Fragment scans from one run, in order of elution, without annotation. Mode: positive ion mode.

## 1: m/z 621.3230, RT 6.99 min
mass/charge = 215.150,223.054,241.068,271.209,279.116,280.125,335.189,453.126,509.189,510.197
int = 0.236,1.000,0.219,0.508,0.903,0.194,0.214,0.308,0.822,0.397

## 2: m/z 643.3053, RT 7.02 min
mass/charge = 189.137,213.155,260.163,336.172,391.235,393.179,438.312,456.268,573.413,643.297
int = 0.036,0.050,0.034,0.036,0.029,0.033,0.046,0.029,0.030,1.000

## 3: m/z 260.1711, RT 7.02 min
mass/charge = 146.062,147.067,158.067,159.068,172.073,175.064,176.064,188.072,189.082,258.143
int = 0.113,0.322,0.100,0.147,0.116,1.000,0.225,0.438,0.203,0.222

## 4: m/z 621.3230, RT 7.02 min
mass/charge = 175.017,213.164,215.148,223.054,271.214,279.115,321.037,335.178,453.123,509.191
int = 0.166,0.177,0.143,0.546,0.420,0.900,0.177,0.203,0.289,1.000

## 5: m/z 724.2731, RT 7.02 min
mass/charge = 333.033,359.042,397.090,667.203,683.236,684.232,685.241,685.442,686.242,686.445
int = 0.093,0.107,0.069,0.115,0.484,0.269,0.383,1.000,0.088,0.290

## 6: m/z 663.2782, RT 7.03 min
mass/charge = 215.144,307.115,439.214,440.207,495.266,509.186,551.328,552.336,607.402,608.415
int = 0.154,0.154,0.373,0.222,1.000,0.217,0.453,0.405,0.228,0.188

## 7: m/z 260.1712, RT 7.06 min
mass/charge = 146.059,147.070,159.070,174.053,175.064,176.064,186.059,188.073,199.919,258.152
int = 0.248,0.197,0.207,0.121,1.000,0.174,0.388,0.395,0.091,0.274

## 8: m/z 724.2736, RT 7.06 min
mass/charge = 333.023,359.053,415.108,438.298,683.240,684.237,685.238,685.440,686.227,686.442
int = 0.037,0.038,0.037,0.038,0.310,0.102,0.110,1.000,0.059,0.294

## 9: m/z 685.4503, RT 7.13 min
mass/charge = 363.161,385.142,402.969,441.197,496.333,552.335,603.716,608.376,681.596,683.222
int = 0.919,1.000,0.838,0.622,0.540,0.946,0.703,0.729,0.540,0.540

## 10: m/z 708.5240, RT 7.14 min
mass/charge = 363.187,439.205,440.207,495.268,496.270,551.338,552.328,607.392,608.395,663.456
int = 0.119,0.369,0.127,1.000,0.437,0.810,0.183,0.948,0.246,0.418

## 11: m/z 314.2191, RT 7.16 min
mass/charge = 146.065,159.071,170.093,174.056,175.064,176.071,186.059,188.071,200.062,202.082
int = 0.415,0.387,0.273,0.273,0.990,0.273,0.821,1.000,0.311,0.339

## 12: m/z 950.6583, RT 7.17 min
mass/charge = 286.181,287.183,288.196,289.198
int = 1.000,0.196,0.876,0.092

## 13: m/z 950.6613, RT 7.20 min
mass/charge = 286.179,287.182,288.195,289.198
int = 1.000,0.178,0.693,0.115

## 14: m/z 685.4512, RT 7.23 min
mass/charge = 174.106,273.203,286.164,375.150,440.206,441.201,496.265,553.336,557.284,591.716
int = 0.560,0.540,0.660,0.560,0.580,0.520,0.900,1.000,0.500,0.560

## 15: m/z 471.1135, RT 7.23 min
mass/charge = 116.055,117.058,118.048,149.135,172.116,173.117,208.075,286.040,469.387,471.113
int = 0.240,0.080,0.098,0.080,1.000,0.191,0.088,0.077,0.394,0.211

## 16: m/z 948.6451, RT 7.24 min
mass/charge = 286.182,287.184,288.197,289.198
int = 1.000,0.189,0.698,0.067

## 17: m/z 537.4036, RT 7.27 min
mass/charge = 116.056,249.137,261.099,261.171,284.163,286.183,299.201,362.883,368.111,492.395
int = 0.360,0.320,0.387,0.280,0.267,1.000,0.400,0.334,0.320,0.320

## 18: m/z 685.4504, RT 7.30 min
mass/charge = 177.106,230.049,260.182,308.909,345.905,462.865,551.358,552.331,561.190,683.267
int = 0.481,0.392,0.392,0.443,0.405,0.506,0.405,0.456,0.443,1.000

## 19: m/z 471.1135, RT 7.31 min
mass/charge = 109.111,116.060,129.157,172.115,174.115,252.053,268.088,288.020,305.123,469.389
int = 0.075,0.244,0.105,1.000,0.099,0.075,0.078,0.090,0.081,0.163

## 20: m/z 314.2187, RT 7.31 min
mass/charge = 146.060,159.064,175.062,183.067,186.056,188.074,189.082,200.072,312.205,314.215
int = 0.118,0.208,0.571,0.154,0.192,0.142,0.128,0.135,0.194,1.000

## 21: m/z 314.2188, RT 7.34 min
mass/charge = 146.061,147.070,159.072,175.065,186.058,187.056,188.072,189.079,202.092,312.189
int = 0.594,0.193,0.330,1.000,0.381,0.203,0.939,0.254,0.315,0.442

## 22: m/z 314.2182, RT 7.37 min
mass/charge = 146.064,174.053,175.063,176.071,186.055,188.070,189.078,202.096,312.203,314.214
int = 0.126,0.232,0.393,0.115,0.130,0.214,0.076,0.074,0.143,1.000

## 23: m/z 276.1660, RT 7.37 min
mass/charge = 146.063,147.068,175.063,176.063,202.077,212.031,244.291,263.162,274.181,276.164
int = 0.211,0.252,1.000,0.223,0.123,0.109,0.120,0.106,0.466,0.147

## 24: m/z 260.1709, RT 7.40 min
mass/charge = 146.059,147.068,159.066,175.063,176.068,186.056,188.071,189.078,202.086,258.147
int = 0.275,0.277,0.100,1.000,0.182,0.169,0.272,0.094,0.087,0.121

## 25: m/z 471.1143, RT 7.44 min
mass/charge = 59.992,116.057,117.059,172.115,173.111,196.123,286.042,287.026,368.352,468.402
int = 0.105,0.252,0.101,1.000,0.161,0.087,0.182,0.126,0.098,0.101

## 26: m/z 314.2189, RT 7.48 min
mass/charge = 146.061,147.067,162.062,174.062,175.064,176.065,186.054,188.073,189.073,312.197
int = 1.000,0.190,0.173,0.186,0.800,0.332,0.502,0.403,0.146,0.410

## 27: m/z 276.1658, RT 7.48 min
mass/charge = 147.072,175.065,176.074,186.055,188.065,189.080,200.069,202.086,230.127,274.177
int = 0.079,1.000,0.162,0.076,0.132,0.106,0.081,0.243,0.157,0.679

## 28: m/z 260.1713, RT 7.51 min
mass/charge = 146.063,147.069,159.070,175.063,176.068,186.059,188.070,189.076,200.071,258.150
int = 0.212,0.205,0.068,1.000,0.155,0.211,0.235,0.159,0.070,0.113

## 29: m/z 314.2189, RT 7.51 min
mass/charge = 146.060,147.065,172.072,174.060,175.064,176.069,186.058,188.071,189.077,312.195
int = 0.358,0.299,0.201,0.201,1.000,0.139,0.412,0.562,0.299,0.354

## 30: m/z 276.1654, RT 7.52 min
mass/charge = 146.062,147.070,169.969,174.054,175.062,188.071,189.075,202.089,274.185,276.165
int = 0.145,0.195,0.094,0.104,1.000,0.239,0.119,0.386,0.427,0.140

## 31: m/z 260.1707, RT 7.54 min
mass/charge = 146.062,147.068,159.066,161.049,175.062,176.067,184.075,186.057,188.071,258.144
int = 0.198,0.287,0.071,0.049,1.000,0.084,0.048,0.184,0.170,0.049

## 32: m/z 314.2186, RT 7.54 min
mass/charge = 158.060,174.055,175.063,176.067,186.055,188.074,189.077,200.071,202.095,312.350
int = 0.209,0.209,1.000,0.152,0.391,0.370,0.158,0.148,0.168,0.155

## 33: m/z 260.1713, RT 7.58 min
mass/charge = 146.060,147.068,159.068,174.052,175.062,176.066,186.060,188.070,189.073,258.149
int = 0.215,0.372,0.104,0.085,1.000,0.124,0.231,0.395,0.177,0.119

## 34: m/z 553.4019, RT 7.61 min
mass/charge = 263.200,313.183,314.182,315.185,550.625
int = 0.051,1.000,0.123,0.044,0.032

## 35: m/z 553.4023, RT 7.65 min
mass/charge = 263.199,313.183,314.186,315.180,550.628
int = 0.045,1.000,0.132,0.041,0.045

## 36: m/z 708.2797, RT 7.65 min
mass/charge = 299.027,317.040,383.085,433.118,651.208,652.212,667.241,668.244,669.236,670.234
int = 0.086,0.106,0.081,0.066,0.128,0.084,1.000,0.293,0.376,0.136

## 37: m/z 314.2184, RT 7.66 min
mass/charge = 146.061,147.070,174.051,175.067,176.067,186.052,188.073,197.081,213.079,312.192
int = 0.490,0.158,0.277,1.000,0.233,0.500,0.376,0.163,0.183,0.292

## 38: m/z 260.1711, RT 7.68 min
mass/charge = 146.063,147.068,159.063,174.055,175.064,176.068,186.058,187.068,188.071,258.151
int = 0.170,0.178,0.123,0.063,1.000,0.183,0.269,0.086,0.377,0.172

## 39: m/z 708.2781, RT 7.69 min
mass/charge = 279.114,333.061,383.087,415.104,651.202,653.199,667.241,668.243,669.238,670.240
int = 0.063,0.064,0.078,0.070,0.138,0.062,1.000,0.334,0.460,0.121

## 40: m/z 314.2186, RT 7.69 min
mass/charge = 146.065,159.064,174.058,175.062,176.069,186.056,188.070,200.068,202.090,314.214
int = 0.189,0.115,0.155,0.392,0.193,0.208,0.173,0.099,0.104,1.000

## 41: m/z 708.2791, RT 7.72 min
mass/charge = 333.041,423.034,433.122,435.130,651.208,667.242,668.239,669.238,670.236,685.258
int = 0.159,0.097,0.088,0.099,0.226,1.000,0.429,0.420,0.183,0.110

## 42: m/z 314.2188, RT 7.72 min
mass/charge = 146.065,147.069,160.039,172.078,174.059,175.063,176.073,186.052,188.074,312.195
int = 0.272,0.197,0.183,0.174,0.230,1.000,0.305,0.272,0.695,0.568

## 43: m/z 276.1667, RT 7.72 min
mass/charge = 147.071,162.053,175.064,176.074,188.067,189.075,203.095,258.160,274.179,276.164
int = 0.260,0.170,1.000,0.185,0.344,0.238,0.147,0.226,0.683,0.344

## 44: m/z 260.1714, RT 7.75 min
mass/charge = 146.059,147.068,159.068,175.064,176.069,186.061,187.064,188.074,189.077,258.149
int = 0.136,0.244,0.167,1.000,0.184,0.241,0.080,0.306,0.190,0.115

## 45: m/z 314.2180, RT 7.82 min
mass/charge = 146.063,172.077,174.058,175.062,176.081,184.077,188.066,189.075,199.086,312.190
int = 0.286,0.176,0.163,1.000,0.123,0.163,0.409,0.163,0.123,0.332

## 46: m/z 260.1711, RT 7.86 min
mass/charge = 146.065,147.070,172.078,174.050,175.063,176.071,186.057,188.072,189.077,258.146
int = 0.123,0.231,0.094,0.076,1.000,0.263,0.258,0.206,0.099,0.132

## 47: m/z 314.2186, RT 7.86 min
mass/charge = 146.063,174.054,175.061,176.070,186.052,187.070,188.073,189.068,312.193,312.351
int = 0.299,0.341,1.000,0.111,0.108,0.101,0.206,0.124,0.122,0.111

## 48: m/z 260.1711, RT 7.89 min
mass/charge = 133.055,146.062,147.068,159.066,175.064,176.069,186.058,188.071,189.083,258.151
int = 0.087,0.215,0.165,0.102,1.000,0.120,0.134,0.172,0.091,0.078

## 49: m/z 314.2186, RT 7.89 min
mass/charge = 146.058,158.060,159.069,174.056,175.061,176.071,186.056,188.071,214.075,312.206
int = 0.434,0.253,0.318,0.414,1.000,0.318,0.440,0.636,0.268,0.344

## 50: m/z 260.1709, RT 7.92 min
mass/charge = 146.060,147.068,159.066,160.072,162.051,175.062,176.063,186.059,188.071,258.145
int = 0.136,0.249,0.132,0.072,0.063,1.000,0.184,0.215,0.232,0.093

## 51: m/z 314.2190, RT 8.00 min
mass/charge = 103.058,146.062,159.071,174.055,175.065,176.068,186.058,188.070,189.081,200.071
int = 0.130,0.346,0.280,0.313,1.000,0.215,0.211,0.654,0.175,0.159

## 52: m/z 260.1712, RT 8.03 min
mass/charge = 146.062,147.071,159.070,174.065,175.062,176.065,186.057,188.071,201.083,258.149
int = 0.183,0.282,0.136,0.062,1.000,0.075,0.129,0.246,0.062,0.106

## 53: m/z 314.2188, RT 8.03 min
mass/charge = 146.060,172.069,174.056,175.063,176.068,186.053,188.065,202.087,287.179,312.187
int = 0.277,0.310,0.337,1.000,0.272,0.533,0.484,0.375,0.174,0.212

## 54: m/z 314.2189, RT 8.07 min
mass/charge = 160.062,172.076,174.056,175.063,176.066,184.081,187.081,188.067,189.070,312.203
int = 0.245,0.374,0.215,1.000,0.392,0.190,0.251,0.638,0.350,0.491

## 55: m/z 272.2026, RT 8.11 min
mass/charge = 129.055,159.069,168.095,172.079,175.063,184.076,185.084,188.071,189.083,270.185
int = 0.204,1.000,0.216,0.463,0.728,0.975,0.531,0.358,0.222,0.895

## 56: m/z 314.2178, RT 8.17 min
mass/charge = 146.053,147.072,159.066,174.049,175.064,184.077,186.059,188.072,190.075,312.185
int = 0.302,0.228,0.291,0.196,1.000,0.196,0.270,0.312,0.206,0.190

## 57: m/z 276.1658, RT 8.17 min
mass/charge = 104.044,146.066,175.063,188.071,189.084,200.074,202.078,212.028,258.150,274.180
int = 0.126,0.114,1.000,0.150,0.090,0.201,0.099,0.099,0.141,0.348

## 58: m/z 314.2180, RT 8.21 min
mass/charge = 133.053,158.052,172.077,175.065,176.066,188.070,200.062,202.087,263.109,312.193
int = 0.298,0.283,0.262,0.675,0.414,1.000,0.314,0.215,0.199,0.209

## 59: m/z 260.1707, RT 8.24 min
mass/charge = 146.061,147.068,148.070,159.068,175.063,176.067,186.057,188.069,189.075,258.151
int = 0.157,0.249,0.062,0.073,1.000,0.139,0.194,0.162,0.165,0.139

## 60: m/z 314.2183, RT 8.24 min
mass/charge = 132.045,146.062,175.064,176.068,186.054,188.073,190.030,202.086,214.075,312.189
int = 0.336,0.484,1.000,0.419,0.671,0.742,0.239,0.271,0.213,0.245

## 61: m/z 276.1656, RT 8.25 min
mass/charge = 136.077,146.064,174.050,175.063,176.061,186.053,202.095,230.125,259.154,274.186
int = 0.104,0.278,0.085,1.000,0.281,0.098,0.101,0.088,0.082,0.410

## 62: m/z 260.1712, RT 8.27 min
mass/charge = 130.063,146.061,159.067,162.054,175.063,176.066,186.057,188.072,189.070,258.150
int = 0.132,0.152,0.172,0.113,1.000,0.126,0.179,0.211,0.085,0.093

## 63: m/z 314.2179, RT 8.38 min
mass/charge = 147.064,159.073,175.069,176.069,186.054,188.073,198.104,212.105,312.202,314.214
int = 0.093,0.111,0.512,0.075,0.109,0.263,0.093,0.081,0.241,1.000

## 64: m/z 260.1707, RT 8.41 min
mass/charge = 146.061,147.069,148.073,159.067,172.075,175.064,176.063,186.060,188.074,258.153
int = 0.348,0.240,0.106,0.133,0.096,1.000,0.253,0.394,0.279,0.093

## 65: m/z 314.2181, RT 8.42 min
mass/charge = 146.060,159.073,172.078,175.064,186.057,188.074,189.075,200.072,214.085,226.122
int = 0.143,0.148,0.300,1.000,0.256,0.517,0.148,0.310,0.153,0.182

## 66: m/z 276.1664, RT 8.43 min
mass/charge = 144.081,148.110,158.061,162.053,175.064,176.063,178.040,190.076,258.151,274.184
int = 0.114,0.106,0.106,0.208,1.000,0.153,0.123,0.148,0.110,0.733

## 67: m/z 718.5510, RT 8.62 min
mass/charge = 109.103,237.222,265.255,308.291,313.280,339.284,575.497,576.513,577.517,578.523
int = 0.171,0.138,0.163,0.146,0.174,0.233,0.537,0.287,1.000,0.345

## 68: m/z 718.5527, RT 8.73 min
mass/charge = 96.089,97.104,239.246,247.238,340.295,575.505,576.504,577.518,578.520,579.525
int = 0.119,0.226,0.182,0.148,0.130,0.600,0.137,1.000,0.493,0.178

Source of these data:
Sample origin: Pseudomonas aeruginosa
Acquired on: microTOF LC
Strain: PA14
Genotype: transposon insertion mutant from library
Extract: ethyl acetate/methanol
Study: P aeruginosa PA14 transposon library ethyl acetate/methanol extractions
